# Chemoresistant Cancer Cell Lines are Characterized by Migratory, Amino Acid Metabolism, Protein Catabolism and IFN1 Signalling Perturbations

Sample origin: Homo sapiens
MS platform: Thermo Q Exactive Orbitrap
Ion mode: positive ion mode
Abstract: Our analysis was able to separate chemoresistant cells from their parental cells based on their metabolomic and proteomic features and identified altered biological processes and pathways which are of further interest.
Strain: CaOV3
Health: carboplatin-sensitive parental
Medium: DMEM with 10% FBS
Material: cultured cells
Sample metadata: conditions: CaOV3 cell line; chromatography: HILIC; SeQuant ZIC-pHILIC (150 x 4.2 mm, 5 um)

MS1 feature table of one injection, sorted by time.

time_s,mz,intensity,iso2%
17,145.0016,3.7e6,-
17,147.0030,1.7e6,-
17,146.9560,9.5e5,-
17,146.9996,1.1e6,-
21,145.0047,2.3e6,-
29,145.0011,3.7e6,-
29,144.9606,2.7e6,-
29,144.9665,2.2e6,-
29,146.9998,1.6e6,-
29,146.9589,1.2e6,-
35,145.0077,1.1e6,-
43,144.9342,1.3e6,-
45,144.9626,3.5e6,-
45,145.0047,3.3e6,-
50,144.9586,2.6e6,-
51,145.0022,3.0e6,-
60,235.9220,1.1e6,-
65,233.9241,9.9e5,-
68,146.9961,1.4e6,-
68,144.9629,3.5e6,-
68,145.0049,3.0e6,-
68,146.9606,1.5e6,-
68,147.0034,1.3e6,-
72,144.9340,1.1e6,-
88,145.0015,2.2e6,-
88,147.0002,1.1e6,-
88,145.0081,9.7e5,-
90,144.9663,2.1e6,-
96,144.9619,2.3e6,-
104,146.9961,1.4e6,-
110,150.1124,9.2e5,-
111,341.7640,1.6e6,-
113,168.0690,1.1e6,-
118,144.9665,1.3e6,-
119,145.0023,3.8e6,-
119,144.9629,2.9e6,-
119,147.0008,1.7e6,-
119,146.9609,1.4e6,-
126,144.9345,1.5e6,-
134,141.1136,1.5e6,-
136,146.9961,1.2e6,-
141,145.0012,4.1e6,-
141,144.9599,2.1e6,-
141,146.9998,1.9e6,-
146,144.9598,2.3e6,-
146,145.0067,1.1e6,-
146,146.9585,1.0e6,-
146,144.9338,9.5e5,-
147,475.3261,1.3e6,-
149,146.9912,2.5e6,-
149,144.9655,2.1e6,-
149,144.9371,1.3e6,-
155,144.9979,2.2e6,-
155,146.9962,1.0e6,-
156,145.0269,1.3e6,-
160,144.9586,1.1e6,-
163,144.9665,1.9e6,-
164,146.9924,1.8e6,-
167,144.9977,2.6e6,-
170,145.0047,1.5e6,-
173,145.0069,1.4e6,-
176,145.0007,3.9e6,-
176,144.9613,2.1e6,-
176,146.9993,1.7e6,-
176,146.9596,1.1e6,-
177,144.9341,1.1e6,-
178,383.2177,1.4e6,-
178,146.9962,1.1e6,-
179,213.0991,2.9e6,-
179,810.5271,2.0e6,-
179,682.5745,1.3e6,-
179,680.5750,1.0e6,-
180,860.5422,4.0e6,-
180,862.5576,3.7e6,-
180,214.0909,1.8e6,-
180,805.4546,1.6e6,-
180,821.5322,1.2e6,-
180,684.5709,9.2e5,-
180,864.5727,3.9e6,-
180,812.5422,3.2e6,-
180,793.5775,1.8e6,-
180,520.3562,1.8e6,-
180,786.5259,1.7e6,-
180,819.5918,1.4e6,-
180,677.4184,9.9e5,-
181,814.5587,4.6e6,-
181,788.5431,4.4e6,-
181,836.5421,4.4e6,-
181,764.5414,3.6e6,-
181,816.5742,3.6e6,-
181,762.5261,2.6e6,-
181,738.5259,1.4e6,-
181,811.5290,1.2e6,-
181,808.5122,1.0e6,-
181,954.6016,1.0e6,-
181,844.5985,9.5e5,-
182,570.4733,5.8e6,-
182,906.6050,4.6e6,27
182,790.5557,4.6e6,-
182,577.3671,3.5e6,-
182,766.5573,3.5e6,26
182,928.5897,3.1e6,-
182,930.6054,2.2e6,-
182,566.3030,1.7e6,-
182,910.5786,1.5e6,-
182,760.5110,1.4e6,-
182,952.5919,1.3e6,-
182,932.6194,1.2e6,-
182,486.3467,1.2e6,-
182,603.3826,1.2e6,-
182,914.6077,1.1e6,-
182,553.4472,1.1e6,-
182,575.3523,1.0e6,-
183,904.5899,4.8e6,-
183,792.5745,3.9e6,-
183,880.5890,2.7e6,-
183,852.5610,2.4e6,-
183,912.5956,2.2e6,-
183,926.5745,1.8e6,-
183,589.6464,1.2e6,-
184,1210.8155,4.8e6,40
184,902.5741,4.3e6,-
184,588.4840,3.1e6,-
184,878.5737,3.1e6,-
184,843.5913,1.3e6,-
184,900.5594,1.2e6,-
185,990.6650,4.2e6,18
185,708.5105,2.6e6,-
185,1006.6590,2.3e6,-
185,414.3581,1.7e6,-
185,746.4846,1.4e6,-
185,132.7582,1.4e6,-
185,766.4020,1.3e6,-
185,610.5385,1.2e6,-
185,132.8696,1.0e6,-
185,730.4878,1.0e6,-
186,603.4662,1.8e6,-
186,1226.8036,1.6e6,-
186,548.3869,1.6e6,-
187,429.3729,6.8e6,-
187,586.5402,5.7e6,-
187,418.3529,5.6e6,-
187,401.3258,5.1e6,-
187,612.1832,3.8e6,-
187,537.1673,1.7e6,-
187,504.3608,1.6e6,-
187,487.3347,1.5e6,-
187,480.4053,1.3e6,-
187,474.4160,1.2e6,-
187,607.3915,1.2e6,-
187,604.4709,1.2e6,-
188,618.3129,4.3e6,43
188,436.3428,3.4e6,-
188,839.3389,2.6e6,-
188,87.3974,2.1e6,-
188,684.2016,1.6e6,-
188,1152.7900,1.5e6,-
188,624.4172,1.3e6,-
188,333.2785,1.3e6,-
188,854.5697,1.2e6,-
188,638.5703,1.2e6,-
188,463.3787,1.2e6,-
188,551.5066,1.1e6,-
189,403.2324,6.9e6,-
189,741.6390,6.6e6,-
189,711.3773,5.1e6,-
189,611.1846,4.9e6,-
189,798.5882,4.7e6,-
189,1000.7866,3.7e6,-
189,818.5936,3.2e6,-
189,536.1654,2.9e6,-
189,751.5475,2.2e6,-
189,341.3049,1.8e6,-
189,170.1184,1.5e6,-
189,89.8423,1.3e6,-
189,376.2835,1.1e6,-
189,460.2950,1.1e6,-
190,502.3165,4.8e6,-
190,766.5396,4.0e6,-
190,841.3377,2.9e6,-
190,647.4586,2.9e6,-
190,87.5111,1.4e6,-
190,126.5626,1.2e6,-
190,86.9505,1.1e6,-
190,615.5749,9.5e5,-
190,587.5435,1.8e6,-
190,708.4891,1.7e6,-
190,840.3427,1.4e6,-
190,408.3105,1.3e6,-
190,97.8202,1.1e6,-
191,750.5426,4.1e6,-
191,818.6044,4.0e6,-
191,766.5811,3.2e6,-
191,226.1802,3.1e6,-
191,87.1759,3.0e6,-
191,778.5343,2.8e6,-
191,748.5312,2.7e6,-
191,620.4362,2.0e6,-
191,830.5668,1.9e6,-
191,644.4949,1.8e6,-
191,600.4683,1.8e6,-
191,775.5499,1.8e6,-
191,558.5090,1.6e6,-
191,420.2586,1.5e6,-
191,817.5901,1.5e6,-
191,402.3288,1.5e6,-
191,121.0285,1.3e6,-
191,612.5555,1.3e6,-
191,87.2870,1.3e6,-
192,710.3820,3.8e6,-
192,804.5511,3.1e6,-
192,244.1907,2.8e6,-
192,190.0501,2.3e6,-
192,860.6129,2.1e6,-
192,86.9519,1.8e6,-
192,89.8424,1.7e6,-
192,90.0660,1.4e6,-
193,576.4101,2.5e6,-
194,359.3156,7.3e6,-
194,744.5469,5.1e6,-
194,754.5356,4.9e6,-
194,336.3263,3.1e6,-
194,355.3685,2.7e6,-
194,774.5477,2.5e6,-
194,703.5097,2.4e6,-
194,797.6227,1.9e6,-
194,340.3485,1.7e6,-
194,858.5972,1.6e6,-
194,89.6184,1.3e6,-
195,716.5581,6.4e6,-
195,766.5744,3.9e6,-
195,450.3794,3.9e6,-
195,724.5269,2.7e6,-
195,320.3160,2.6e6,-
195,468.3900,2.0e6,-
195,488.3593,1.7e6,-
195,424.3622,1.1e6,-
196,776.5763,4.7e6,-
196,381.2974,4.5e6,-
196,299.2582,3.5e6,-
196,747.5644,3.0e6,-
196,354.3367,2.4e6,-
196,819.6080,2.3e6,-
196,766.5283,2.0e6,-
196,87.2872,1.8e6,-
196,749.5354,1.7e6,-
196,556.4426,1.3e6,-
196,432.3683,1.2e6,-
196,87.0634,1.1e6,-
196,92.0584,9.5e5,-
196,149.0285,9.4e5,-
197,838.6289,4.6e6,-
197,773.5843,4.0e6,-
197,87.1761,3.4e6,-
197,87.5114,3.2e6,-
197,790.5690,2.7e6,-
197,820.6172,2.6e6,-
197,360.3192,2.4e6,-
197,688.5247,1.9e6,-
197,338.3208,1.4e6,-
197,183.1368,1.1e6,-
197,189.6402,1.1e6,-
198,768.5910,5.1e6,-
198,793.5938,4.0e6,-
198,702.5045,4.0e6,-
198,532.3852,1.9e6,-
198,146.9743,1.5e6,-
198,374.2984,1.4e6,-
198,800.6164,1.2e6,-
198,87.6222,1.0e6,-
199,678.5010,6.7e6,-
199,735.5677,6.4e6,-
199,796.6158,4.6e6,-
199,742.5733,4.5e6,-
199,662.5120,1.4e6,-
199,451.3823,1.2e6,-
199,391.3238,4.4e6,-
199,87.2872,1.6e6,-
199,374.3257,1.4e6,-
200,316.2849,2.3e6,-
200,740.5589,1.6e6,-
200,184.0671,1.4e6,-
200,98.3206,1.0e6,-
201,87.5115,3.7e6,-
201,303.2895,2.9e6,-
201,664.5243,2.4e6,-
201,375.3104,2.1e6,-
201,90.0665,1.4e6,-
202,87.4001,7.2e6,-
202,716.5612,6.3e6,-
202,796.6204,4.9e6,-
202,690.5444,3.7e6,-
202,714.5440,1.8e6,-
202,862.6275,1.1e6,-
202,87.6229,1.0e6,-
202,90.1781,9.3e5,-
203,719.5811,5.8e6,-
203,422.3477,4.9e6,-
203,373.2947,4.8e6,-
203,355.2843,4.0e6,-
203,421.3173,1.7e6,-
203,332.2877,1.3e6,-
204,795.6095,4.8e6,-
204,837.6178,4.1e6,-
204,771.6087,3.5e6,-
204,167.0341,2.5e6,-
204,409.1792,2.3e6,-
204,362.2901,2.2e6,-
204,370.3277,9.9e5,-
205,286.2377,4.2e6,-
205,360.3192,1.5e6,-
205,97.5696,1.1e6,-
206,675.5431,7.3e6,-
206,510.4525,7.0e6,-
206,702.5599,4.0e6,-
206,308.2798,1.9e6,-
206,271.2266,1.7e6,-
206,352.2925,1.6e6,-
206,861.6127,1.2e6,-
206,356.2863,1.2e6,-
206,337.3299,9.6e5,-
207,478.3891,3.6e6,-
207,508.4361,2.8e6,-
207,357.2999,2.7e6,-
207,733.4887,1.5e6,-
207,376.2834,1.4e6,-
207,323.8507,1.1e6,-
208,393.3386,1.7e6,-
208,593.6416,1.5e6,-
208,184.0744,1.4e6,-
208,310.3102,1.3e6,-
209,96.8268,1.7e6,-
209,90.2905,1.1e6,-
209,839.6319,3.1e6,-
209,676.5416,2.8e6,-
209,755.5371,1.8e6,-
210,476.3735,1.9e6,-
210,736.5730,1.5e6,-
210,504.4050,1.2e6,-
210,246.1522,1.1e6,-
211,506.4200,2.0e6,-
211,819.6078,1.4e6,-
211,167.1431,1.4e6,-
211,506.7074,1.3e6,-
211,185.1539,1.0e6,-
211,101.5321,1.0e6,-
212,745.6011,5.2e6,-
212,480.4053,4.5e6,-
212,705.5818,2.8e6,-
212,313.2739,2.5e6,-
212,284.2222,1.9e6,-
212,276.2169,1.1e6,-
213,763.5939,4.5e6,-
213,247.2267,4.2e6,-
213,308.2433,3.6e6,-
213,341.3048,1.6e6,-
213,790.6264,1.4e6,-
213,149.1326,1.3e6,-
214,658.5431,5.3e6,-
214,450.3564,5.3e6,-
215,770.6107,7.0e6,-
215,392.3366,2.0e6,-
216,801.6140,2.5e6,-
216,447.3105,1.8e6,-
216,775.6016,1.8e6,-
216,269.2112,1.6e6,-
216,766.5309,1.5e6,-
216,761.5135,1.4e6,-
216,347.2788,1.3e6,-
217,453.3772,6.4e6,-
217,98.7708,1.9e6,-
217,787.5272,1.7e6,-
218,264.2533,5.2e6,-
218,304.1579,2.2e6,-
218,692.5575,2.0e6,-
218,306.3007,1.9e6,-
218,369.0787,1.7e6,-
218,457.4063,1.3e6,-
218,703.5155,1.3e6,-
218,92.0583,1.1e6,-
218,414.3577,6.5e6,-
218,389.1141,5.3e6,-
218,772.6195,4.7e6,-
218,331.2052,3.0e6,-
218,217.1801,2.5e6,-
218,544.3402,2.4e6,-
218,630.5103,1.9e6,-
218,733.2576,1.9e6,-
218,276.1260,1.8e6,-
218,657.5467,1.4e6,-
218,354.2698,1.2e6,-
219,659.5461,2.2e6,-
219,291.2167,2.1e6,-
219,91.7821,2.0e6,-
219,840.6408,1.9e6,-
219,476.3736,1.8e6,-
219,427.3921,1.6e6,-
220,524.3695,3.3e6,-
220,255.1590,2.6e6,-
220,800.6135,2.2e6,-
